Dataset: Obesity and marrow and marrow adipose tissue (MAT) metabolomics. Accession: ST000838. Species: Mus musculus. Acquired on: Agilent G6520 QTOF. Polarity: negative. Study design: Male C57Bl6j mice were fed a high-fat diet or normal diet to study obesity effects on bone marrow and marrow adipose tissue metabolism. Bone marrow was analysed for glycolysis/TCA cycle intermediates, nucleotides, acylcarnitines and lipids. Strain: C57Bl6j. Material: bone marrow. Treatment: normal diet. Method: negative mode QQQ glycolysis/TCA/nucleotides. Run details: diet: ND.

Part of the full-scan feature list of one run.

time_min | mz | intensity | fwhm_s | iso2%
4.16 | 114.057 | 7.1e4 | 46 | -
4.18 | 146.083 | 1.0e4 | 56 | -
4.18 | 115.071 | 8.2e3 | 16 | -
4.18 | 175.044 | 6.8e3 | 155 | -
4.23 | 282.086 | 5.4e3 | 36 | -
4.26 | 294.073 | 5.8e3 | 34 | -
4.26 | 329.236 | 5.4e3 | 19 | -
4.30 | 316.120 | 5.7e3 | 85 | -
4.31 | 292.074 | 1.6e4 | 34 | -
4.31 | 237.093 | 1.4e4 | 60 | -
4.35 | 135.032 | 1.5e5 | 26 | 1
4.53 | 190.055 | 1.7e4 | 14 | 7
4.55 | 130.052 | 1.5e4 | 55 | -
4.58 | 166.019 | 4.9e4 | 16 | 6
4.58 | 248.974 | 1.3e4 | 78 | -
4.64 | 303.052 | 1.9e4 | 23 | -
4.68 | 267.075 | 1.2e5 | 24 | 2
4.68 | 325.033 | 5.7e3 | 21 | -
4.69 | 305.050 | 7.3e3 | 22 | -
4.71 | 468.108 | 5.3e3 | 41 | -
4.71 | 152.003 | 5.1e3 | 19 | -
4.74 | 469.104 | 2.0e4 | 41 | -
4.78 | 247.043 | 6.1e3 | 61 | -
4.83 | 181.967 | 6.0e3 | 10 | -
4.84 | 180.068 | 7.8e4 | 42 | -
4.86 | 392.091 | 8.1e3 | 27 | -
4.88 | 353.099 | 6.0e3 | 18 | -
4.89 | 286.980 | 7.0e3 | 21 | -
5.13 | 500.056 | 1.1e4 | 29 | -
5.13 | 374.039 | 1.0e4 | 30 | -
5.14 | 501.051 | 1.5e4 | 30 | -
5.14 | 251.021 | 1.3e4 | 46 | -
5.18 | 624.069 | 1.4e4 | 27 | 29
5.19 | 249.023 | 1.3e5 | 45 | -
5.19 | 499.054 | 7.1e4 | 30 | -
5.19 | 749.084 | 2.9e4 | 25 | 33
5.19 | 874.099 | 1.5e4 | 25 | 38
5.21 | 125.010 | 5.2e4 | 78 | -
5.26 | 124.008 | 1.4e6 | 79 | -
5.29 | 118.052 | 1.9e4 | 113 | -
5.31 | 124.109 | 7.8e4 | 35 | -
5.37 | 126.005 | 6.8e4 | 79 | -
5.37 | 646.051 | 6.2e3 | 30 | 30
5.41 | 771.066 | 2.2e4 | 29 | 34
5.42 | 523.033 | 1.4e4 | 33 | -
5.47 | 396.021 | 9.3e3 | 33 | -
5.49 | 521.036 | 6.0e4 | 35 | -
5.54 | 793.048 | 2.0e4 | 27 | 35
5.57 | 668.033 | 5.3e3 | 30 | -
5.62 | 544.020 | 1.1e4 | 38 | -
5.66 | 815.030 | 2.0e4 | 32 | -
5.67 | 543.018 | 7.3e4 | 37 | -
5.69 | 817.027 | 6.8e3 | 29 | 18
5.71 | 545.015 | 1.5e4 | 38 | -
5.71 | 690.015 | 6.0e3 | 31 | -
5.76 | 837.011 | 1.9e4 | 31 | 37
5.81 | 420.000 | 1.1e4 | 43 | -
5.81 | 419.004 | 8.3e3 | 43 | -
5.81 | 859.995 | 5.6e3 | 32 | -
5.84 | 711.996 | 3.8e4 | 34 | -
5.86 | 565.000 | 8.2e4 | 36 | 22
5.86 | 418.003 | 7.2e4 | 43 | -
5.86 | 858.994 | 2.6e4 | 31 | -
5.86 | 860.991 | 8.7e3 | 31 | 17
5.87 | 271.006 | 4.0e5 | 44 | 10
5.90 | 713.994 | 9.7e3 | 36 | -
5.90 | 1005.990 | 9.5e3 | 29 | -
5.92 | 916.952 | 8.1e3 | 29 | -
5.97 | 771.952 | 8.2e3 | 33 | -
6.02 | 477.958 | 1.5e4 | 39 | -
6.02 | 682.914 | 1.1e4 | 32 | -
6.04 | 827.914 | 7.7e3 | 31 | 98
6.05 | 622.958 | 2.1e4 | 35 | -
6.05 | 624.956 | 1.1e4 | 35 | -
6.07 | 769.955 | 1.4e4 | 33 | -
6.09 | 330.962 | 1.2e4 | 46 | -
6.09 | 887.870 | 5.8e3 | 31 | -
6.10 | 475.962 | 3.1e4 | 38 | -
6.10 | 328.964 | 2.7e4 | 46 | -
6.14 | 680.917 | 1.2e4 | 33 | -
6.14 | 738.876 | 8.0e3 | 29 | -
6.15 | 885.873 | 5.3e3 | 27 | -
6.17 | 183.964 | 3.6e4 | 46 | -
6.17 | 533.920 | 1.8e4 | 34 | -
6.17 | 591.879 | 1.0e4 | 31 | -
6.17 | 740.873 | 9.3e3 | 30 | 46
6.17 | 206.011 | 6.8e3 | 48 | -
6.17 | 595.874 | 5.3e3 | 32 | -
6.19 | 593.876 | 1.2e4 | 31 | -
6.20 | 535.917 | 1.5e4 | 35 | 29
6.22 | 181.967 | 9.2e4 | 46 | -
6.22 | 386.923 | 1.9e4 | 38 | -
6.22 | 856.790 | 5.1e3 | 27 | 81
6.24 | 651.835 | 9.7e3 | 27 | -
6.24 | 649.837 | 7.3e3 | 28 | -
6.24 | 798.832 | 7.3e3 | 28 | -
6.24 | 653.832 | 5.7e3 | 30 | 29
6.24 | 190.055 | 5.4e3 | 55 | -
6.25 | 444.882 | 1.5e4 | 30 | -
6.27 | 388.920 | 1.5e4 | 39 | -
6.29 | 504.838 | 1.1e4 | 29 | -
6.29 | 709.794 | 7.7e3 | 24 | 74
6.29 | 241.923 | 6.0e3 | 38 | -
6.30 | 506.835 | 5.9e3 | 29 | -
6.30 | 767.752 | 5.5e3 | 26 | -
6.32 | 769.749 | 5.8e3 | 23 | -
6.34 | 446.879 | 1.6e4 | 32 | -
6.34 | 502.841 | 8.3e3 | 28 | -
6.34 | 239.926 | 8.1e3 | 39 | -
6.34 | 620.756 | 7.6e3 | 25 | -
6.34 | 448.876 | 6.2e3 | 34 | -
6.34 | 622.753 | 6.2e3 | 24 | -
6.35 | 562.797 | 9.1e3 | 25 | -
6.35 | 564.794 | 6.5e3 | 24 | -
6.37 | 297.885 | 7.3e3 | 31 | -
6.39 | 141.018 | 1.1e4 | 66 | -
6.39 | 299.882 | 7.3e3 | 32 | -
6.39 | 1059.542 | 6.5e3 | 18 | 101
6.39 | 680.712 | 5.8e3 | 25 | -
6.39 | 738.669 | 5.2e3 | 22 | -
6.42 | 678.714 | 6.1e3 | 24 | -
6.45 | 357.841 | 1.6e4 | 31 | -
6.45 | 355.844 | 1.2e4 | 33 | -
6.45 | 473.759 | 6.8e3 | 28 | -
6.45 | 796.629 | 5.2e3 | 20 | 74
6.47 | 415.800 | 9.1e3 | 29 | -
6.47 | 970.505 | 8.9e3 | 18 | 108
6.47 | 359.838 | 8.5e3 | 30 | -
6.47 | 531.718 | 7.5e3 | 26 | -
6.47 | 417.797 | 6.0e3 | 29 | -
6.49 | 974.500 | 7.6e3 | 19 | 53
6.49 | 116.973 | 7.6e3 | 51 | -
6.49 | 475.756 | 5.7e3 | 30 | -
6.50 | 413.804 | 5.5e3 | 27 | -
6.52 | 145.063 | 2.1e4 | 97 | -
6.53 | 533.715 | 6.6e3 | 26 | -
6.55 | 524.302 | 9.7e3 | 45 | -
6.55 | 589.677 | 6.8e3 | 25 | -
6.55 | 651.629 | 5.5e3 | 29 | -
6.58 | 591.674 | 7.1e3 | 27 | -
6.58 | 649.632 | 6.9e3 | 30 | -
6.60 | 881.467 | 1.1e4 | 28 | -
6.60 | 887.460 | 6.2e3 | 28 | -
6.60 | 707.592 | 5.4e3 | 26 | -
6.62 | 883.465 | 1.3e4 | 26 | 87
6.62 | 879.470 | 5.4e3 | 27 | -
6.93 | 92.929 | 2.4e4 | 86 | -
6.97 | 94.926 | 1.5e4 | 86 | -
6.97 | 824.408 | 6.0e3 | 68 | -
6.98 | 736.470 | 1.0e4 | 71 | -
6.98 | 738.467 | 8.4e3 | 70 | -
6.98 | 650.530 | 5.4e3 | 69 | -
7.00 | 446.674 | 9.6e3 | 75 | -
7.00 | 734.473 | 7.8e3 | 71 | -
7.00 | 790.435 | 7.0e3 | 70 | -
7.02 | 678.511 | 1.2e4 | 71 | 67
7.03 | 676.513 | 1.1e4 | 72 | -
7.03 | 648.533 | 6.3e3 | 69 | -
7.03 | 766.449 | 5.6e3 | 69 | -
7.05 | 794.429 | 2.1e4 | 71 | -
7.05 | 1088.222 | 5.1e3 | 62 | -
7.07 | 502.636 | 1.8e4 | 74 | -
7.07 | 972.301 | 6.6e3 | 69 | 65
7.10 | 968.307 | 6.9e3 | 69 | -
7.13 | 328.759 | 1.2e4 | 73 | -
7.13 | 912.346 | 6.3e3 | 62 | -
7.15 | 852.388 | 7.6e3 | 68 | 100
7.15 | 795.429 | 6.2e3 | 67 | -
7.16 | 1030.260 | 7.7e3 | 67 | -
7.16 | 622.549 | 6.7e3 | 72 | -
7.16 | 765.451 | 5.8e3 | 67 | -
7.18 | 796.426 | 1.9e4 | 71 | 60
7.18 | 504.633 | 1.3e4 | 72 | -
7.18 | 324.765 | 7.3e3 | 75 | -
7.18 | 1026.265 | 6.7e3 | 67 | -
7.20 | 792.432 | 1.6e4 | 71 | -
7.20 | 208.847 | 6.3e3 | 77 | -
7.20 | 1032.257 | 5.2e3 | 69 | -
7.21 | 970.304 | 8.3e3 | 67 | -
7.21 | 649.532 | 6.4e3 | 68 | -
7.21 | 825.409 | 5.3e3 | 65 | -
7.21 | 764.452 | 5.2e3 | 67 | -
7.23 | 620.551 | 1.1e4 | 71 | -
7.23 | 800.420 | 5.5e3 | 71 | -
7.25 | 444.677 | 1.5e4 | 73 | -
7.25 | 618.554 | 1.2e4 | 71 | -
7.25 | 1028.263 | 9.0e3 | 68 | -
7.25 | 616.557 | 6.3e3 | 73 | -
7.25 | 910.348 | 5.5e3 | 69 | -
7.26 | 266.806 | 3.2e4 | 75 | -
7.26 | 677.513 | 5.9e3 | 68 | -
7.26 | 440.683 | 5.1e3 | 75 | -
7.28 | 326.762 | 1.4e4 | 75 | -
7.30 | 132.014 | 6.8e3 | 87 | -
7.30 | 823.412 | 5.3e3 | 66 | -
7.31 | 564.589 | 1.0e4 | 70 | -
7.35 | 442.680 | 1.3e4 | 73 | -
7.36 | 270.800 | 3.2e4 | 75 | -
7.36 | 104.036 | 1.4e4 | 69 | -
7.36 | 506.630 | 7.0e3 | 72 | -
7.36 | 647.535 | 5.7e3 | 64 | -
7.38 | 268.803 | 5.1e4 | 75 | -
7.46 | 558.598 | 1.5e4 | 72 | -
7.46 | 384.721 | 7.3e3 | 75 | -
7.46 | 386.718 | 6.9e3 | 74 | -
7.48 | 562.592 | 1.7e4 | 72 | -
7.48 | 500.639 | 1.4e4 | 73 | -
7.48 | 152.885 | 1.4e4 | 79 | -
7.48 | 210.844 | 7.9e3 | 77 | -
7.48 | 330.756 | 5.5e3 | 75 | -
7.53 | 150.888 | 1.4e4 | 78 | -
7.53 | 272.797 | 1.1e4 | 75 | -
7.55 | 560.595 | 2.0e4 | 73 | -
7.61 | 131.047 | 2.6e4 | 50 | -
7.76 | 247.043 | 7.8e3 | 96 | -
7.79 | 154.063 | 2.9e4 | 53 | -
7.81 | 300.042 | 3.2e4 | 16 | -
7.81 | 221.013 | 1.5e4 | 4 | -
7.81 | 270.978 | 5.8e3 | 16 | -
7.81 | 278.117 | 5.3e3 | 8 | -
7.81 | 113.037 | 5.1e3 | 51 | -
7.83 | 218.105 | 3.7e4 | 5 | -
7.83 | 181.051 | 1.0e4 | 6 | -
7.83 | 469.103 | 7.1e3 | 44 | -
7.84 | 130.052 | 1.0e4 | 7 | -
7.86 | 187.043 | 9.4e4 | 5 | 22
7.86 | 186.047 | 2.1e4 | 5 | -
7.86 | 146.984 | 1.8e4 | 6 | -
7.86 | 201.041 | 6.7e3 | 5 | -
7.86 | 148.982 | 5.6e3 | 4 | -
7.88 | 335.082 | 9.4e3 | 4 | -
7.88 | 171.029 | 6.5e3 | 6 | -
7.88 | 302.054 | 5.1e3 | 8 | -
7.89 | 128.036 | 2.9e4 | 31 | -
7.91 | 451.093 | 5.8e4 | 44 | 5
7.91 | 419.067 | 9.2e3 | 13 | -
7.93 | 450.097 | 1.4e4 | 45 | -
8.03 | 214.049 | 5.2e3 | 54 | -
8.13 | 386.944 | 6.0e3 | 94 | -
8.26 | 305.023 | 5.7e3 | 125 | -
8.28 | 304.941 | 7.0e3 | 119 | -
8.31 | 246.983 | 1.6e4 | 118 | -
8.31 | 116.973 | 1.6e4 | 117 | -
8.31 | 328.986 | 1.5e4 | 102 | -
8.34 | 368.978 | 8.8e3 | 100 | -
8.36 | 410.989 | 9.5e3 | 93 | -
8.36 | 345.017 | 8.4e3 | 96 | -
8.36 | 262.931 | 5.5e3 | 141 | -
8.39 | 410.904 | 5.1e3 | 112 | -
8.41 | 118.970 | 5.5e3 | 105 | -
8.43 | 450.980 | 6.7e3 | 88 | -
8.51 | 434.950 | 7.5e3 | 96 | -
8.51 | 222.938 | 5.8e3 | 133 | -
8.52 | 141.018 | 6.7e4 | 121 | -
8.57 | 59.015 | 1.4e4 | 122 | -
8.66 | 310.937 | 6.2e3 | 110 | -
8.66 | 328.903 | 5.5e3 | 133 | -
8.69 | 352.947 | 8.6e3 | 104 | -
8.74 | 188.940 | 8.9e3 | 141 | -
8.74 | 270.944 | 8.4e3 | 112 | -
8.74 | 204.972 | 8.3e3 | 104 | -
8.74 | 181.012 | 6.3e3 | 142 | -
8.76 | 392.939 | 6.1e3 | 98 | -
8.77 | 286.975 | 1.0e4 | 114 | -
8.77 | 228.933 | 5.4e3 | 138 | -
8.81 | 352.864 | 5.9e3 | 142 | -
8.82 | 376.909 | 5.4e3 | 79 | -
9.73 | 135.031 | 1.6e4 | 11 | -
9.87 | 173.010 | 1.4e4 | 94 | -
9.95 | 245.045 | 1.3e4 | 10 | -
9.97 | 195.054 | 7.0e3 | 11 | -
10.03 | 437.078 | 6.0e3 | 59 | -
10.27 | 255.235 | 5.1e4 | 6 | -
10.27 | 281.251 | 3.9e4 | 5 | -
10.27 | 279.235 | 2.7e4 | 4 | -
10.27 | 283.266 | 2.1e4 | 219 | -
10.27 | 253.219 | 1.2e4 | 5 | -
10.27 | 303.235 | 7.2e3 | 4 | -
10.27 | 135.032 | 6.6e3 | 5 | -
10.28 | 124.009 | 1.8e5 | 4 | -
10.28 | 175.027 | 7.8e4 | 9 | -
10.28 | 130.088 | 1.4e4 | 5 | -
10.28 | 116.073 | 6.2e3 | 6 | -
10.28 | 115.005 | 6.1e3 | 7 | -
10.28 | 335.082 | 5.7e3 | 4 | -
10.35 | 151.027 | 1.7e5 | 19 | 1
10.35 | 208.987 | 5.3e3 | 17 | -
10.36 | 204.972 | 5.6e3 | 64 | -
10.43 | 669.463 | 1.1e4 | 14 | 15
10.50 | 246.900 | 9.4e3 | 82 | -
10.50 | 304.859 | 5.6e3 | 85 | -
10.55 | 287.054 | 7.7e3 | 17 | -
10.55 | 111.020 | 5.8e3 | 15 | -
10.56 | 352.865 | 6.5e3 | 59 | -
10.65 | 188.941 | 1.1e4 | 78 | -
10.65 | 286.894 | 6.5e3 | 71 | -
10.68 | 228.934 | 6.2e3 | 67 | -
10.76 | 258.850 | 5.4e3 | 103 | -
10.78 | 124.008 | 1.9e4 | 5 | -
10.85 | 238.887 | 5.8e3 | 91 | -
10.96 | 180.928 | 5.1e3 | 89 | -
11.13 | 256.853 | 5.9e3 | 105 | -
11.14 | 198.894 | 6.0e3 | 104 | -
11.56 | 246.968 | 5.4e3 | 21 | -
11.64 | 189.003 | 7.0e3 | 24 | -
11.64 | 193.037 | 6.3e3 | 24 | -
11.66 | 167.022 | 1.3e5 | 23 | 1
11.66 | 335.052 | 9.6e3 | 16 | -
11.67 | 224.981 | 8.9e3 | 21 | -
11.67 | 124.015 | 5.3e3 | 29 | -
11.87 | 145.099 | 7.5e3 | 30 | -
12.02 | 333.061 | 6.7e3 | 15 | -
12.12 | 211.972 | 1.3e4 | 20 | -
12.12 | 571.133 | 7.5e3 | 16 | 7
12.14 | 154.013 | 2.6e4 | 21 | 2
12.14 | 189.990 | 1.4e4 | 21 | -
12.16 | 502.010 | 6.2e3 | 14 | 11
12.17 | 309.033 | 1.7e4 | 15 | -
12.17 | 486.035 | 5.5e3 | 14 | -
12.19 | 331.017 | 1.5e4 | 14 | -
12.19 | 88.041 | 5.1e3 | 17 | -
12.21 | 287.051 | 8.2e4 | 15 | 2
12.21 | 346.990 | 1.5e4 | 17 | 10
12.21 | 114.020 | 7.0e3 | 18 | -
12.21 | 500.051 | 6.0e3 | 14 | -
12.21 | 442.071 | 5.2e3 | 13 | -
12.22 | 132.031 | 3.1e5 | 18 | 1
12.22 | 323.049 | 1.8e4 | 16 | -
12.22 | 115.004 | 1.6e4 | 17 | -
12.22 | 345.028 | 1.4e4 | 17 | -
12.22 | 325.008 | 9.3e3 | 16 | -
12.22 | 516.025 | 6.8e3 | 15 | -
12.24 | 301.067 | 4.5e4 | 18 | -
12.26 | 303.026 | 1.9e4 | 15 | -
12.27 | 317.041 | 1.4e4 | 18 | 10
12.27 | 169.987 | 5.5e3 | 20 | -
12.29 | 361.004 | 1.4e4 | 18 | -
12.30 | 339.023 | 1.3e4 | 18 | -
12.30 | 376.980 | 5.9e3 | 14 | -
12.44 | 225.987 | 1.0e4 | 20 | 38
12.45 | 390.136 | 5.9e3 | 23 | 12
12.47 | 315.083 | 6.3e4 | 12 | -
12.47 | 102.057 | 3.5e4 | 15 | -
12.47 | 337.065 | 2.5e4 | 11 | -
12.47 | 204.005 | 1.9e4 | 18 | 35
12.47 | 432.979 | 7.2e3 | 15 | -
12.47 | 582.012 | 7.0e3 | 11 | -
12.49 | 146.047 | 4.3e5 | 14 | 1
12.49 | 128.036 | 4.2e4 | 16 | -
12.49 | 168.029 | 3.9e4 | 18 | -
12.49 | 353.039 | 3.2e4 | 11 | 11
12.49 | 375.020 | 2.6e4 | 13 | -
12.49 | 359.047 | 1.4e4 | 12 | -
12.49 | 544.057 | 8.0e3 | 11 | -
12.50 | 331.057 | 3.4e4 | 11 | 9
12.50 | 390.995 | 1.8e4 | 13 | 18
12.50 | 448.953 | 7.4e3 | 15 | -
12.50 | 560.030 | 7.4e3 | 11 | 23
12.50 | 566.038 | 6.7e3 | 11 | -
12.52 | 369.013 | 1.1e4 | 12 | 19
12.54 | 184.003 | 1.7e4 | 17 | -
12.54 | 241.961 | 1.1e4 | 18 | -
12.54 | 266.005 | 5.5e3 | 18 | -
12.54 | 219.980 | 5.3e3 | 16 | -
12.85 | 160.062 | 1.1e4 | 10 | -
12.98 | 146.046 | 2.2e4 | 4 | -
12.98 | 132.031 | 1.4e4 | 4 | -
12.98 | 167.022 | 9.4e3 | 4 | -
13.13 | 428.030 | 1.7e4 | 13 | 4
13.15 | 487.103 | 1.1e4 | 13 | -
13.15 | 523.080 | 9.1e3 | 12 | -
13.15 | 525.067 | 7.4e3 | 14 | 12
13.15 | 561.036 | 5.4e3 | 13 | 51
13.25 | 437.077 | 9.4e3 | 47 | -
13.27 | 419.067 | 3.7e4 | 56 | -
13.27 | 418.070 | 9.7e3 | 52 | -
13.81 | 59.015 | 7.9e3 | 139 | -
13.81 | 294.823 | 5.3e3 | 94 | -
14.01 | 156.992 | 5.2e3 | 111 | -
14.03 | 220.889 | 1.0e4 | 96 | -
14.08 | 108.903 | 8.0e3 | 125 | -
14.13 | 110.900 | 6.7e3 | 124 | -
14.33 | 236.863 | 8.4e3 | 82 | -
14.43 | 429.060 | 5.7e3 | 11 | -
14.61 | 168.044 | 3.0e4 | 21 | -
14.61 | 242.081 | 1.7e4 | 21 | -
14.61 | 218.037 | 6.3e3 | 22 | 34
14.61 | 122.986 | 5.2e3 | 20 | -
14.63 | 182.060 | 6.9e3 | 25 | -
14.79 | 381.990 | 9.1e3 | 34 | -
14.82 | 403.985 | 6.8e3 | 37 | -
14.84 | 344.034 | 7.1e4 | 33 | -
14.84 | 651.119 | 1.4e4 | 21 | 23
14.84 | 417.967 | 1.2e4 | 37 | -
14.84 | 272.090 | 8.5e3 | 29 | -
14.84 | 673.101 | 6.4e3 | 24 | -
14.84 | 635.146 | 5.4e3 | 21 | -
14.86 | 306.079 | 4.1e5 | 27 | 6
14.86 | 445.056 | 3.0e4 | 12 | 4
14.86 | 328.060 | 3.0e4 | 34 | -
